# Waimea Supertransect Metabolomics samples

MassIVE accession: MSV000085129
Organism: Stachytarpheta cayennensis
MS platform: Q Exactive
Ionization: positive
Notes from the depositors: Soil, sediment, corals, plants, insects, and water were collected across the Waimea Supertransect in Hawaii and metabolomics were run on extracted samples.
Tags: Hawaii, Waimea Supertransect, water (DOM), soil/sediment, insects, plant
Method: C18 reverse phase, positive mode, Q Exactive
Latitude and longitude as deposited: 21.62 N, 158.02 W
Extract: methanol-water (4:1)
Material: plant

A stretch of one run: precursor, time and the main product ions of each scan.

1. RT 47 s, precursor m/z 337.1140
Mass, Intensity
337.111, 100
319.099, 8
319.052, 4
309.897, 2
287.073, 1
275.061, 4
251.044, 2
247.065, 2
247.030, 2
235.030, 5
229.245, 1
229.018, 7
221.051, 3
221.033, 2
217.040, 2
217.019, 37
199.008, 8
190.986, 2
173.030, 5
171.014, 5
157.035, 6
157.018, 2
155.019, 11
146.852, 1
145.035, 6
131.019, 2
127.024, 6
101.009, 2

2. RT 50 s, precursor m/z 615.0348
Mass, Intensity
423.008, 61
404.997, 91
386.988, 11
361.007, 15
342.996, 10
318.999, 8
317.018, 23
299.007, 9
273.027, 6
267.002, 27
255.017, 11
248.992, 86
230.981, 13
229.038, 8
223.012, 31
211.027, 15
205.002, 80
186.991, 66
168.981, 16
161.012, 45
158.997, 10
145.017, 7
144.981, 9
143.002, 100
124.991, 70
116.986, 13
98.976, 35
84.960, 24

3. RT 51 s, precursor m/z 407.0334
Mass, Intensity
371.010, 6
363.124, 4
301.041, 6
283.030, 7
257.051, 8
239.040, 21
229.057, 4
221.029, 3
215.016, 100
213.060, 16
211.045, 9
201.061, 4
197.030, 3
195.050, 35
189.024, 9
187.045, 4
185.066, 16
171.051, 4
171.014, 3
167.056, 6
163.045, 4
157.071, 7
145.035, 33
127.024, 15
119.019, 6
117.040, 11
113.035, 13
101.009, 5

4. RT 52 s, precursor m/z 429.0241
Mass, Intensity
267.083, 1
236.998, 100
229.029, 2
218.987, 2
217.048, 1
192.996, 1
190.993, 2
176.976, 1
174.998, 2
156.987, 3
147.002, 5
132.987, 57
131.008, 2
103.013, 8

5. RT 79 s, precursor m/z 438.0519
Mass, Intensity
321.999, 29
319.984, 61
319.947, 19
290.046, 38
286.051, 22
286.014, 19
259.997, 29
247.997, 27
246.990, 27
245.981, 26
228.044, 18
220.002, 100
219.967, 34
217.987, 16
204.008, 19
203.000, 34
194.024, 35
185.997, 19
176.013, 23
173.997, 20
161.961, 23
159.010, 26
149.961, 17
145.966, 16
131.950, 25
130.979, 27
106.943, 19
90.948, 49

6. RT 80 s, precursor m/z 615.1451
Mass, Intensity
423.084, 35
365.076, 6
347.066, 13
347.029, 4
325.044, 9
307.033, 79
306.998, 10
303.075, 4
289.060, 7
267.039, 11
249.028, 100
248.993, 5
245.034, 4
231.018, 38
219.019, 4
208.997, 46
205.038, 16
191.022, 6
190.986, 40
187.027, 11
150.991, 38
147.033, 22
144.981, 3
143.002, 4
132.981, 43
129.022, 31
114.971, 27
98.976, 4

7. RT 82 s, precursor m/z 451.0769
Mass, Intensity
447.045, 2
424.399, 2
415.259, 2
335.068, 2
277.059, 17
269.096, 7
259.049, 13
259.016, 100
258.986, 4
241.039, 11
237.034, 12
217.039, 7
215.054, 9
215.023, 2
203.027, 3
201.011, 8
199.029, 5
197.047, 9
197.016, 35
187.033, 4
185.016, 4
161.018, 21
154.969, 13
147.041, 2
120.988, 5
116.986, 2
98.976, 12

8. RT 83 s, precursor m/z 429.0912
Mass, Intensity
365.803, 1
267.084, 3
251.042, 1
249.074, 2
237.034, 100
237.000, 13
229.101, 7
222.080, 3
217.047, 4
203.051, 2
191.029, 10
176.074, 1
175.034, 8
161.018, 56
157.023, 2
147.039, 15
132.987, 6
120.988, 4
120.048, 2
118.972, 6
100.000, 1
87.081, 4
85.029, 2

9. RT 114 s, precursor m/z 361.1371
Mass, Intensity
361.137, 100
343.126, 25
325.115, 10
319.660, 2
309.842, 3
301.251, 3
301.115, 3
295.105, 15
216.007, 2
199.034, 6
188.069, 3
179.055, 40
163.177, 2
121.050, 6

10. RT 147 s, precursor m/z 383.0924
Mass, Intensity
383.094, 100
329.076, 2
232.065, 2
221.078, 2
221.042, 17
185.117, 2
185.042, 22
167.106, 2
113.999, 2

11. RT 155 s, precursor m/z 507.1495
Mass, Intensity
303.036, 1
265.068, 35
247.058, 100
229.046, 9
219.061, 1
215.031, 14
183.988, 1
148.047, 2
147.044, 2
145.026, 1
108.959, 1

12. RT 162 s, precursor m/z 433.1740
Mass, Intensity
433.168, 100
387.132, 11
369.122, 11
365.104, 5
363.089, 4
346.687, 1
309.099, 1
271.193, 1
271.116, 1
267.091, 5
265.068, 10
259.048, 1
249.080, 4
245.063, 1
237.028, 2
225.079, 3
219.018, 5
207.069, 1
199.028, 9
197.048, 1
191.031, 27
177.007, 3
167.107, 1
158.996, 19
157.017, 1
127.039, 1
116.986, 3
98.976, 11

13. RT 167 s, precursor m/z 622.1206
Mass, Intensity
410.027, 32
396.035, 7
340.022, 5
337.021, 5
334.017, 4
322.013, 7
307.997, 41
306.014, 4
304.005, 6
287.992, 5
277.001, 29
275.992, 33
268.004, 5
266.995, 9
263.971, 14
249.148, 8
249.113, 6
248.985, 4
235.977, 12
234.990, 4
233.984, 9
215.972, 7
209.081, 100
195.066, 14
191.070, 21
185.962, 4
177.055, 18
149.060, 7

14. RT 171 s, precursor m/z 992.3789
Mass, Intensity
227.091, 2
209.081, 100
195.065, 12
191.070, 15
177.054, 22
159.044, 1
149.060, 6
135.044, 1
121.065, 1

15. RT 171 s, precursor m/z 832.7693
Mass, Intensity
445.101, 2
429.136, 14
427.124, 5
426.128, 8
327.091, 1
228.095, 1
227.091, 3
212.088, 1
211.086, 19
210.084, 45
209.081, 100
197.071, 2
196.068, 5
195.065, 11
192.073, 2
191.070, 5
179.060, 2
178.058, 6
177.054, 16
159.044, 1
150.063, 2
149.060, 4
135.044, 1

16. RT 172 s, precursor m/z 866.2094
Mass, Intensity
520.087, 11
442.058, 7
410.030, 55
358.036, 6
340.025, 9
334.015, 6
322.014, 15
321.006, 6
312.031, 7
307.997, 62
304.004, 10
298.014, 6
294.004, 9
281.103, 8
281.012, 5
280.004, 6
275.991, 11
268.005, 7
266.997, 8
263.971, 28
263.093, 9
235.976, 14
209.081, 100
207.982, 5
195.066, 9
191.070, 29
177.055, 19
149.060, 7

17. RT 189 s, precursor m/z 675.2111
Mass, Intensity
675.211, 75
657.200, 3
625.178, 8
451.143, 100
450.135, 5
433.188, 1
423.111, 1
419.118, 2
409.132, 1
395.118, 2
391.122, 4
387.181, 20
355.154, 2
331.153, 1
327.159, 8
297.100, 4
265.109, 11

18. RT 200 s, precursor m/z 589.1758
Mass, Intensity
545.198, 20
413.141, 100
363.006, 10
344.995, 22
270.761, 6
251.089, 8
233.154, 8
232.143, 6
231.139, 8
214.938, 6
209.081, 7
201.127, 14
195.065, 9
191.070, 57
177.055, 9
163.039, 11
137.060, 7
131.085, 6
127.039, 10

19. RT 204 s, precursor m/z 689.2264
Mass, Intensity
689.226, 75
625.178, 2
546.027, 1
451.143, 100
450.135, 5
423.109, 1
419.118, 3
395.116, 2
391.120, 5
387.181, 21
372.158, 1
331.157, 1
328.168, 1
327.159, 8
297.100, 8
265.109, 11
221.080, 1

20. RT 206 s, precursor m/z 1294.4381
Mass, Intensity
465.175, 1
337.129, 3
325.091, 15
319.117, 63
309.099, 3
307.081, 1
301.107, 29
299.092, 1
291.087, 1
283.096, 21
273.112, 1
269.081, 2
265.086, 4
255.102, 6
251.070, 1
237.090, 1
181.049, 3
164.042, 1
163.039, 100
145.028, 4
135.044, 2
111.044, 1
97.029, 3
89.039, 1
85.029, 5

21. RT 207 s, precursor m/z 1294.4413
Mass, Intensity
706.476, 2
465.176, 3
366.786, 2
344.672, 2
325.091, 17
319.117, 65
301.106, 26
283.095, 17
265.086, 4
255.102, 4
163.039, 100
145.029, 3
135.044, 3
129.056, 5
111.045, 2
89.039, 2
85.029, 6

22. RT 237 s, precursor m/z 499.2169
Mass, Intensity
499.215, 67
455.226, 5
374.139, 6
373.139, 5
363.089, 7
251.164, 44
233.154, 100
229.048, 15
215.143, 82
203.143, 12
197.133, 10
187.148, 25
175.148, 6
173.133, 7
173.096, 10
163.075, 6
161.096, 27
159.117, 11
159.081, 9
157.101, 5
145.101, 13
140.116, 5
139.112, 7
133.101, 6
123.081, 7
119.086, 8
109.065, 6
107.086, 9

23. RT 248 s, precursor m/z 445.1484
Mass, Intensity
445.147, 11
413.124, 12
395.112, 8
381.099, 3
367.118, 7
363.086, 11
353.101, 2
335.091, 7
307.097, 4
303.065, 5
293.081, 3
275.071, 4
259.059, 3
253.120, 2
247.077, 3
237.076, 4
213.128, 3
207.066, 4
205.049, 21
191.070, 100
189.054, 6
177.055, 12
159.044, 31
149.060, 3
145.029, 4
137.060, 7
131.049, 4
119.086, 4

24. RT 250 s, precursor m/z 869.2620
Mass, Intensity
701.061, 3
525.242, 3
474.298, 3
455.131, 48
437.120, 100
424.712, 3
423.103, 14
405.095, 23
377.102, 5
373.070, 17
247.057, 4
231.063, 15
229.069, 5
229.047, 89
199.037, 9
198.030, 11
197.022, 13
191.070, 3
181.050, 3
173.216, 2
163.077, 4
99.957, 2

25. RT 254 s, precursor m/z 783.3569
Mass, Intensity
745.820, 6
606.671, 6
585.348, 6
585.244, 7
455.131, 80
437.176, 11
437.121, 90
437.066, 8
423.103, 12
413.131, 6
405.095, 33
377.098, 12
373.069, 12
351.214, 62
349.198, 6
296.820, 6
231.061, 27
229.047, 100
199.037, 7
198.029, 15
197.022, 12
130.867, 5
107.901, 5
82.988, 5
77.039, 5

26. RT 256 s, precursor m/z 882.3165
Mass, Intensity
415.138, 75
397.128, 100
379.118, 1
365.102, 18
347.092, 1
337.109, 1
305.082, 1
207.065, 2
191.070, 73
190.062, 4
189.055, 18
175.039, 2
159.044, 13
131.049, 1

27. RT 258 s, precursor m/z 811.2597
Mass, Intensity
613.218, 1
532.672, 1
420.707, 1
397.128, 46
378.279, 1
365.102, 16
249.905, 1
193.815, 1
191.070, 100
190.063, 3
189.054, 21
175.039, 3
159.044, 27
147.045, 2
131.049, 4
127.168, 1
119.085, 2
87.077, 1

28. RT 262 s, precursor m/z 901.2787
Mass, Intensity
766.426, 7
538.572, 6
469.146, 18
455.130, 51
437.120, 66
405.094, 16
261.872, 6
231.062, 15
229.047, 100
199.037, 9
198.029, 12
197.021, 18
191.070, 6
149.016, 7
119.901, 6
83.019, 5

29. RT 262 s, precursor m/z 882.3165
Mass, Intensity
759.558, 1
674.426, 1
415.138, 75
397.128, 100
365.102, 20
347.090, 2
207.065, 3
191.070, 77
190.062, 4
189.055, 18
175.039, 2
159.044, 12
131.049, 2
119.086, 2

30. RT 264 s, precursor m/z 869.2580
Mass, Intensity
741.057, 6
627.844, 5
455.132, 32
443.307, 6
437.120, 62
405.095, 20
377.102, 7
373.069, 11
231.063, 11
229.047, 100
220.239, 5
213.219, 7
199.036, 7
198.030, 6
197.022, 14
194.975, 4

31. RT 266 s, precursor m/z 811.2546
Mass, Intensity
756.522, 6
659.184, 6
519.856, 6
397.128, 56
365.103, 20
191.070, 100
189.054, 24
167.005, 5
159.044, 21
147.044, 10
111.900, 5

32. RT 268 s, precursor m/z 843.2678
Mass, Intensity
636.456, 2
572.652, 1
437.121, 42
429.136, 100
405.094, 16
381.127, 1
377.100, 2
373.068, 11
273.881, 1
257.289, 1
249.074, 4
246.095, 1
231.063, 18
229.047, 100
217.046, 7
199.037, 10
198.029, 6
197.021, 23
147.909, 1

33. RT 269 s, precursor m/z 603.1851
Mass, Intensity
603.186, 11
465.080, 2
395.116, 2
365.102, 3
363.084, 5
352.798, 2
345.078, 3
335.092, 6
331.063, 3
317.080, 3
303.065, 6
275.071, 4
273.053, 2
219.079, 3
205.049, 45
192.078, 50
191.070, 100
191.035, 7
190.062, 4
189.054, 13
177.054, 14
175.039, 2
173.023, 29
159.044, 33
131.049, 4
119.086, 2

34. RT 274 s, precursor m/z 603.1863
Mass, Intensity
603.187, 9
396.123, 4
363.083, 4
335.093, 7
303.066, 5
275.071, 6
247.076, 7
205.049, 40
202.789, 3
192.078, 48
191.070, 100
191.034, 11
189.055, 17
177.055, 12
173.023, 27
159.044, 38
131.049, 4
126.863, 4
126.003, 4
89.030, 3
87.899, 3

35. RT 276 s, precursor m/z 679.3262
Mass, Intensity
679.325, 100
498.961, 5
496.990, 5
469.201, 11
451.195, 11
442.074, 6
349.708, 5
273.940, 5
229.048, 7
147.117, 5
137.970, 4
91.055, 6
81.034, 5

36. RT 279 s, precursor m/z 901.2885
Mass, Intensity
469.147, 16
455.131, 63
451.136, 20
437.121, 79
423.098, 6
419.110, 5
409.125, 3
405.094, 21
395.147, 3
391.115, 4
387.081, 1
377.099, 6
373.069, 14
349.101, 1
345.073, 2
247.058, 2
245.077, 2
244.071, 1
231.063, 15
230.055, 2
229.047, 100
213.053, 1
202.060, 2
199.037, 10
198.029, 11
197.021, 20

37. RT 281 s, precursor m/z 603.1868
Mass, Intensity
603.185, 4
535.290, 9
437.140, 3
433.109, 3
405.113, 3
395.114, 4
365.104, 5
347.094, 3
335.092, 4
333.076, 5
305.080, 11
303.066, 4
291.067, 3
287.071, 4
275.072, 7
247.077, 4
205.050, 27
192.078, 18
191.070, 100
191.035, 11
189.055, 12
177.055, 7
173.023, 20
163.076, 3
161.060, 5
159.044, 27
132.058, 6
131.049, 3

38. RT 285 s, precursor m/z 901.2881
Mass, Intensity
792.489, 1
693.129, 1
488.788, 1
470.668, 1
469.147, 31
455.131, 29
451.135, 13
437.120, 70
419.109, 4
409.125, 2
405.094, 19
395.146, 2
391.117, 4
377.098, 6
373.068, 13
345.075, 2
276.076, 1
245.078, 1
231.062, 17
230.056, 2
229.047, 100
199.036, 7
198.029, 9
197.021, 20
188.991, 1
167.216, 1

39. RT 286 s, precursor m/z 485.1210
Mass, Intensity
467.107, 5
453.095, 50
450.451, 3
435.082, 4
421.069, 43
405.150, 7
393.072, 8
389.041, 14
363.387, 3
247.036, 19
245.021, 100
231.097, 7
214.002, 4
187.149, 4
104.033, 3
101.033, 3

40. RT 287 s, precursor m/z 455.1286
Mass, Intensity
455.129, 13
437.121, 37
423.105, 14
405.094, 29
377.099, 13
373.068, 20
345.074, 4
247.170, 4
247.058, 4
231.062, 21
229.047, 100
203.180, 4
202.060, 5
201.164, 12
199.037, 15
198.029, 19
197.021, 25
191.180, 9
189.164, 3
187.148, 4
175.149, 4
159.116, 3
135.117, 3
133.101, 3
121.101, 4
119.086, 3
109.102, 4
95.086, 6

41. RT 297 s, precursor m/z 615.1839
Mass, Intensity
569.179, 35
537.153, 82
505.129, 8
407.108, 7
361.104, 100
308.811, 5
249.080, 5
248.110, 5
231.063, 5
191.070, 67
159.044, 36
96.866, 5
76.017, 5

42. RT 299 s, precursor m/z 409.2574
Mass, Intensity
409.257, 100
381.129, 4
358.180, 4
349.110, 5
267.065, 11
241.086, 4
209.061, 4
177.163, 3
117.948, 3

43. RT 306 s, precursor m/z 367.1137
Mass, Intensity
367.117, 42
339.163, 1
339.123, 18
335.091, 100
307.096, 7
303.066, 3
292.073, 2
291.101, 7
291.067, 1
280.109, 1
279.101, 3
275.070, 4
265.087, 2
264.077, 1
251.106, 1
248.082, 1
247.075, 6
219.080, 4
191.085, 2

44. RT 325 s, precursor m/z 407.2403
Mass, Intensity
407.243, 30
375.978, 5
361.198, 43
360.956, 5
321.167, 100
307.349, 5
280.164, 7
225.108, 7
169.048, 17
165.878, 5
156.039, 20
153.000, 5
149.877, 5
119.086, 6
118.862, 5
97.026, 8
96.019, 11
87.042, 5

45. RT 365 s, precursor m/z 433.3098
Mass, Intensity
387.304, 16
337.216, 18
213.164, 31
203.179, 32
201.164, 21
199.148, 31
197.132, 20
191.179, 53
189.164, 15
187.148, 100
185.132, 33
183.117, 15
173.133, 28
171.117, 25
161.132, 16
159.117, 60
157.101, 36
147.117, 20
145.101, 56
143.085, 15
135.117, 33
133.101, 30
121.101, 63
119.086, 45
109.102, 42
107.086, 31
95.086, 47
93.070, 16

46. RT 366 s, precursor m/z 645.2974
Mass, Intensity
572.382, 5
509.323, 100
278.839, 5
198.991, 4
158.964, 32
90.977, 69

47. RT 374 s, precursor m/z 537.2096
Mass, Intensity
537.215, 4
496.345, 4
459.177, 5
437.121, 28
405.095, 16
373.065, 16
309.841, 6
309.763, 4
255.988, 3
231.062, 18
229.069, 5
229.047, 100
213.054, 3
199.037, 9
198.030, 10
197.021, 26

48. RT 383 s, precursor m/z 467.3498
Mass, Intensity
467.349, 100
446.413, 5
313.275, 10
262.923, 12
215.145, 5
211.802, 5
155.010, 7

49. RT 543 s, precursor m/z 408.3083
Mass, Intensity
313.340, 5
309.927, 6
309.895, 7
266.172, 29
250.177, 100
248.161, 11
236.162, 8
221.175, 27
206.152, 15
192.136, 14
178.121, 12
164.105, 27
150.089, 17
136.074, 11
122.058, 7
108.043, 7
94.027, 39
82.056, 6
81.019, 96

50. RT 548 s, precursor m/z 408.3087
Mass, Intensity
387.301, 6
266.173, 19
250.177, 100
248.162, 10
221.176, 26
206.151, 11
192.136, 16
178.120, 17
164.105, 20
150.089, 17
136.074, 14
108.042, 6
94.027, 32
81.019, 81

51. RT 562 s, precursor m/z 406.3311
Mass, Intensity
406.329, 82
360.324, 100
347.360, 7
209.081, 14
